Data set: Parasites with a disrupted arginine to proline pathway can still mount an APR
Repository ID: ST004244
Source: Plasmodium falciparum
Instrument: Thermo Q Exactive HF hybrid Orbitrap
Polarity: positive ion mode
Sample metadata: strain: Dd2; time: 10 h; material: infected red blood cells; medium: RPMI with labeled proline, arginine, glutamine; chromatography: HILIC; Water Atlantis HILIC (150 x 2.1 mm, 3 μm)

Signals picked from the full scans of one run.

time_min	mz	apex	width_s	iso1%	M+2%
8.10	537.142	3.4e6	4	-	-
8.10	242.104	2.3e6	4	-	-
8.10	74.096	1.9e6	2	-	-
8.10	132.065	1.3e6	4	-	-
8.10	278.060	5.5e5	4	-	-
8.11	753.256	6.8e5	3	42	-
8.11	278.058	6.0e5	3	-	-
8.11	242.113	5.0e5	4	-	-
8.11	797.221	4.8e5	4	-	-
8.11	240.105	3.4e6	4	-	-
8.11	775.238	9.3e5	3	28	-
8.11	538.145	6.1e5	4	-	-
8.11	197.173	5.3e5	18	-	-
8.11	237.090	3.9e5	4	-	-
8.11	124.795	3.6e5	3	-	-
8.12	715.301	9.4e5	3	29	-
8.12	539.138	4.4e5	4	-	-
8.12	302.113	9.8e5	5	16	-
8.12	281.055	4.3e5	4	-	-
8.12	152.037	4.2e5	4	-	-
8.13	131.118	1.0e6	6	-	-
8.13	264.086	8.3e5	4	-	-
8.13	279.098	3.7e5	4	-	-
8.13	371.158	3.6e5	3	-	-
8.13	781.247	1.6e6	4	27	20
8.13	263.091	1.4e6	5	14	-
8.13	241.112	1.2e6	4	-	-
8.13	761.260	4.1e5	3	-	-
8.14	279.065	6.2e5	4	-	-
8.14	155.042	4.0e5	3	-	-
8.14	280.063	3.5e5	1	-	-
8.14	74.096	1.9e6	2	-	-
8.14	133.061	1.8e6	3	-	-
8.15	284.163	1.5e6	7	-	-
8.15	301.041	6.7e5	6	-	-
8.15	134.117	4.1e5	2	-	-
8.16	133.061	1.2e6	2	6	-
8.16	124.087	1.0e6	7	-	-
8.16	575.097	6.6e5	3	13	19
8.17	134.045	3.5e5	7	-	-
8.18	118.065	6.4e5	9	-	-
8.18	130.159	5.3e5	7	-	-
8.19	226.951	7.0e5	13	-	-
8.19	100.075	2.9e6	1	-	-
8.19	74.096	2.8e6	4	-	-
8.19	124.087	2.5e6	2	-	-
8.19	158.027	2.0e6	2	-	-
8.19	90.976	9.4e5	1	-	-
8.19	144.982	6.5e5	4	-	-
8.19	239.100	6.1e5	2	-	-
8.20	141.000	7.5e5	2	-	-
8.20	187.225	9.9e5	1	-	-
8.21	90.976	1.0e6	1	-	-
8.21	144.982	7.1e5	2	-	-
8.21	118.086	4.7e5	4	-	-
8.21	100.075	2.9e6	3	-	-
8.21	158.027	2.0e6	1	-	-
8.22	141.000	6.9e5	2	-	-
8.22	135.066	6.4e5	1	-	-
8.23	74.096	2.8e6	3	-	-
8.24	90.976	8.5e5	3	-	-
8.24	163.133	4.4e5	40	-	-
8.24	172.133	4.1e5	16	-	-
8.24	152.093	3.4e6	2	-	-
8.24	141.000	6.5e5	3	-	-
8.24	196.057	6.0e5	2	-	-
8.24	130.050	4.4e5	3	7	-
8.25	135.066	1.7e6	2	-	-
8.25	147.076	8.7e5	4	8	-
8.25	117.068	4.0e5	1	-	-
8.26	174.075	1.0e6	3	-	-
8.26	196.057	6.3e5	2	-	-
8.26	212.031	3.8e5	3	-	-
8.26	164.930	7.3e5	2	-	-
8.27	116.071	3.0e6	1	-	-
8.27	74.096	2.6e6	3	-	-
8.27	142.948	1.4e6	2	-	-
8.27	144.982	7.3e5	4	-	-
8.27	247.158	3.5e5	4	-	-
8.28	135.067	1.5e6	2	-	-
8.28	118.065	6.3e5	5	-	-
8.28	117.068	3.0e6	2	-	-
8.29	216.085	1.1e6	9	-	-
8.29	141.000	6.3e5	2	-	-
8.29	118.086	5.3e5	5	-	-
8.30	158.027	1.5e6	2	-	-
8.30	90.976	6.7e5	2	-	-
8.30	219.134	4.5e5	3	12	-
8.30	142.948	1.2e6	1	-	-
8.31	192.123	1.8e6	2	-	-
8.31	206.140	3.9e5	6	18	-
8.31	164.930	7.0e5	5	-	-
8.33	203.139	1.3e6	3	-	-
8.33	142.948	1.2e6	3	-	-
8.33	141.000	6.4e5	2	-	-
8.33	192.123	2.7e6	3	9	1
8.33	248.164	1.5e6	12	-	-
8.33	144.982	7.6e5	3	-	-
8.33	125.090	7.1e5	10	-	-
8.33	130.159	6.8e5	4	-	-
8.34	100.075	2.9e6	3	-	-
8.34	74.096	2.7e6	2	-	-
8.34	194.115	5.4e5	9	-	-
8.34	172.133	4.3e5	3	-	-
8.34	194.154	3.7e5	39	-	-
8.35	158.027	2.2e6	2	-	-
8.35	141.000	8.0e5	3	-	-
8.35	163.133	4.7e5	8	-	-
8.36	100.075	3.0e6	3	-	-
8.36	247.159	4.7e5	7	-	-
8.37	74.096	2.6e6	2	6	-
8.37	144.982	7.5e5	2	-	-
8.37	247.172	4.4e5	8	10	44
8.37	184.985	3.9e5	4	-	-
8.38	158.027	1.6e6	1	-	-
8.38	172.133	4.5e5	3	-	-
8.38	74.096	2.8e6	1	6	-
8.38	187.107	7.1e5	4	9	-
8.38	144.982	6.7e5	1	-	-
8.38	118.086	6.6e5	4	-	-
8.38	102.128	5.1e5	7	11	-
8.38	142.948	1.0e6	6	-	-
8.38	164.930	6.0e5	1	-	-
8.38	117.068	4.9e5	1	-	-
8.38	104.107	4.8e5	1	-	-
8.39	100.075	3.0e6	1	-	-
8.39	172.133	4.9e5	7	-	-
8.40	104.107	3.3e6	1	-	-
8.41	158.027	1.8e6	2	-	-
8.41	190.107	1.1e6	2	11	-
8.41	141.000	7.2e5	1	-	-
8.42	144.982	7.7e5	1	-	-
8.42	158.027	1.9e6	6	-	-
8.42	105.110	1.4e6	1	-	-
8.42	130.159	6.9e5	3	-	-
8.42	90.976	5.0e5	8	-	-
8.43	197.173	4.4e5	13	9	-
8.43	184.985	6.6e5	4	-	-
8.44	118.065	6.2e5	2	-	-
8.46	74.096	2.4e6	5	-	-
8.46	144.982	8.6e5	1	-	-
8.46	100.076	3.0e6	2	-	-
8.46	199.156	1.1e6	1	-	-
8.47	158.027	1.3e6	2	-	-
8.48	132.077	2.6e6	1	-	-
8.48	199.157	1.4e6	1	-	-
8.48	141.000	7.0e5	6	-	-
8.49	199.156	2.1e6	3	25	-
8.50	170.032	3.8e5	1	-	-
8.50	184.985	1.1e6	4	-	-
8.50	154.058	7.5e5	1	-	-
8.51	100.075	2.5e6	2	8	-
8.51	218.138	5.3e5	4	-	-
8.51	136.048	5.7e5	2	-	-
8.51	139.988	3.7e5	6	-	-
8.52	125.986	4.3e5	15	-	-
8.53	136.048	7.7e5	2	6	-
8.53	184.985	1.5e6	2	-	-
8.53	154.058	1.4e6	2	5	-
8.53	170.032	1.0e6	3	4	-
8.53	186.981	5.3e5	6	-	-
8.53	196.169	3.3e6	39	-	-
8.53	74.096	2.7e6	2	-	-
8.53	133.080	7.4e5	3	-	-
8.53	142.948	6.7e5	10	-	-
8.53	194.115	6.0e5	9	-	-
8.53	146.980	4.1e5	25	-	-
8.54	158.027	1.7e6	3	-	-
8.54	124.087	1.8e6	4	-	-
8.54	199.156	8.1e5	2	-	-
8.55	184.985	1.4e6	1	-	-
8.55	118.065	5.2e5	1	-	-
8.55	154.058	7.5e5	2	-	-
8.56	253.121	7.3e5	4	10	6
8.56	74.096	2.6e6	1	-	-
8.57	143.959	6.3e5	9	-	-
8.58	118.065	5.6e5	2	-	-
8.58	100.075	3.0e6	2	-	-
8.58	139.988	4.7e5	4	-	-
8.59	440.138	6.5e5	11	51	-
8.59	130.159	6.5e5	3	-	-
8.59	172.133	5.2e5	8	-	-
8.59	125.986	4.3e5	2	-	-
8.59	184.985	1.6e6	3	-	-
8.60	74.096	2.6e6	3	-	-
8.60	118.065	6.1e5	4	-	-
8.60	139.988	4.9e5	3	-	-
8.60	164.930	4.0e5	2	-	-
8.60	187.225	1.4e6	3	-	-
8.60	102.128	5.6e5	6	-	-
8.60	194.115	5.4e5	3	-	-
8.60	163.133	5.3e5	24	-	-
8.61	160.097	1.1e6	2	8	-
8.61	187.225	1.1e6	1	-	-
8.62	141.000	5.8e5	4	-	-
8.62	118.065	6.3e5	6	-	-
8.63	100.075	2.8e6	3	-	-
8.63	74.096	2.5e6	1	-	-
8.63	158.027	1.8e6	4	-	-
8.64	144.982	8.2e5	1	-	-
